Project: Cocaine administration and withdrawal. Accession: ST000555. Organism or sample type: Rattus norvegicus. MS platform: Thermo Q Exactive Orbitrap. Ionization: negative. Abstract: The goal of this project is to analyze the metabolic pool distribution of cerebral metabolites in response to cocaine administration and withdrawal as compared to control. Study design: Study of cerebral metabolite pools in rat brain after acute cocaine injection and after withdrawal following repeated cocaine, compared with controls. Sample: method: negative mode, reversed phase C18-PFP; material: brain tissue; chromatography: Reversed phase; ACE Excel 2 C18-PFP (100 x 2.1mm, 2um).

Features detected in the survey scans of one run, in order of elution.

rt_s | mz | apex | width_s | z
41 | 396.3 | 3.3e4 | 3 | -
41 | 665.8 | 3.0e4 | 2 | -
41 | 283.2 | 2.9e4 | 2 | -
41 | 219.0 | 2.6e4 | 3 | -
41 | 116.1 | 2.6e4 | 2 | -
41 | 144.1 | 2.3e4 | 3 | -
41 | 217.0 | 2.3e4 | 6 | -
41 | 317.0 | 2.2e4 | 3 | -
41 | 148.1 | 2.1e4 | 3 | -
41 | 203.0 | 2.0e4 | 4 | -
41 | 587.8 | 1.9e4 | 4 | -
41 | 893.9 | 1.9e4 | 4 | -
41 | 147.2 | 1.8e4 | 2 | -
41 | 528.0 | 1.7e4 | 4 | -
41 | 636.9 | 1.7e4 | 5 | -
41 | 481.9 | 1.7e4 | 4 | -
41 | 115.1 | 1.6e4 | 2 | -
41 | 716.2 | 1.5e4 | 4 | -
41 | 239.0 | 1.4e4 | 2 | -
41 | 408.5 | 1.2e4 | 2 | -
41 | 222.0 | 4.0e4 | 2 | -
41 | 149.1 | 4.0e4 | 3 | -
41 | 384.6 | 3.5e4 | 4 | -
41 | 231.1 | 3.1e4 | 4 | -
41 | 226.0 | 3.0e4 | 4 | -
41 | 130.0 | 2.9e4 | 2 | -
41 | 277.1 | 2.4e4 | 2 | -
41 | 153.1 | 2.4e4 | 4 | -
41 | 348.0 | 2.3e4 | 4 | -
41 | 614.9 | 2.2e4 | 4 | -
41 | 321.0 | 2.2e4 | 5 | -
41 | 459.8 | 2.1e4 | 6 | -
41 | 370.1 | 2.1e4 | 4 | -
41 | 363.8 | 2.1e4 | 2 | -
41 | 621.9 | 2.1e4 | 4 | -
41 | 565.1 | 1.8e4 | 2 | -
41 | 151.1 | 1.7e4 | 2 | -
41 | 380.1 | 1.5e4 | 4 | -
41 | 254.1 | 1.5e4 | 2 | -
41 | 530.0 | 1.3e4 | 2 | -
41 | 177.1 | 1.1e4 | 2 | -
42 | 250.2 | 3.8e4 | 4 | -
42 | 350.1 | 3.6e4 | 4 | -
42 | 125.1 | 3.5e4 | 4 | -
42 | 382.0 | 3.3e4 | 5 | -
42 | 228.1 | 2.6e4 | 2 | -
42 | 324.3 | 2.0e4 | 2 | -
42 | 274.1 | 2.0e4 | 5 | -
42 | 133.1 | 1.5e4 | 2 | -
42 | 209.1 | 1.4e4 | 2 | -
42 | 562.9 | 1.3e4 | 2 | -
42 | 852.9 | 1.3e4 | 2 | -
42 | 194.1 | 1.1e4 | 2 | -
42 | 248.1 | 8.0e3 | 2 | -
42 | 249.0 | 8.0e3 | 2 | -
42 | 354.1 | 4.9e4 | 2 | -
42 | 385.1 | 4.2e4 | 1 | -
42 | 375.1 | 3.9e4 | 2 | -
42 | 369.0 | 3.3e4 | 6 | -
42 | 379.0 | 2.8e4 | 3 | -
42 | 257.1 | 2.5e4 | 2 | -
42 | 349.0 | 2.4e4 | 3 | -
42 | 121.1 | 2.2e4 | 2 | -
42 | 552.8 | 2.0e4 | 5 | -
42 | 329.0 | 1.0e4 | 1 | -
42 | 513.3 | 9.9e3 | 1 | -
42 | 812.9 | 6.6e3 | 1 | -
43 | 543.8 | 4.5e4 | 2 | -
43 | 103.0 | 2.9e4 | 4 | -
43 | 720.6 | 2.3e4 | 4 | -
43 | 521.2 | 2.0e4 | 2 | -
43 | 711.7 | 2.0e4 | 2 | -
43 | 676.2 | 5.6e4 | 2 | -
43 | 708.5 | 4.7e4 | 3 | -
43 | 844.3 | 4.1e4 | 2 | 1
43 | 524.6 | 2.5e4 | 4 | -
43 | 863.0 | 8.3e3 | 2 | -
43 | 501.8 | 4.8e4 | 2 | -
43 | 689.0 | 3.1e4 | 3 | -
43 | 546.7 | 1.6e4 | 3 | -
43 | 856.8 | 1.6e4 | 3 | -
43 | 873.8 | 1.0e4 | 2 | -
44 | 321.9 | 3.9e4 | 2 | -
44 | 669.7 | 3.1e4 | 3 | -
44 | 857.2 | 1.6e4 | 3 | -
44 | 774.7 | 8.2e3 | 2 | -
44 | 552.0 | 7.9e3 | 2 | -
44 | 779.8 | 3.7e4 | 2 | 1
44 | 438.1 | 3.7e4 | 2 | -
44 | 207.3 | 1.2e4 | 2 | -
44 | 949.1 | 1.1e4 | 2 | -
44 | 700.1 | 7.2e3 | 4 | -
44 | 371.1 | 6.6e3 | 2 | -
44 | 281.0 | 5.0e4 | 2 | -
44 | 598.9 | 4.6e4 | 2 | 1
44 | 323.1 | 3.6e4 | 3 | -
44 | 883.1 | 2.4e4 | 2 | 1
44 | 715.9 | 1.3e4 | 3 | -
44 | 702.1 | 1.2e4 | 3 | -
44 | 695.9 | 1.2e4 | 2 | -
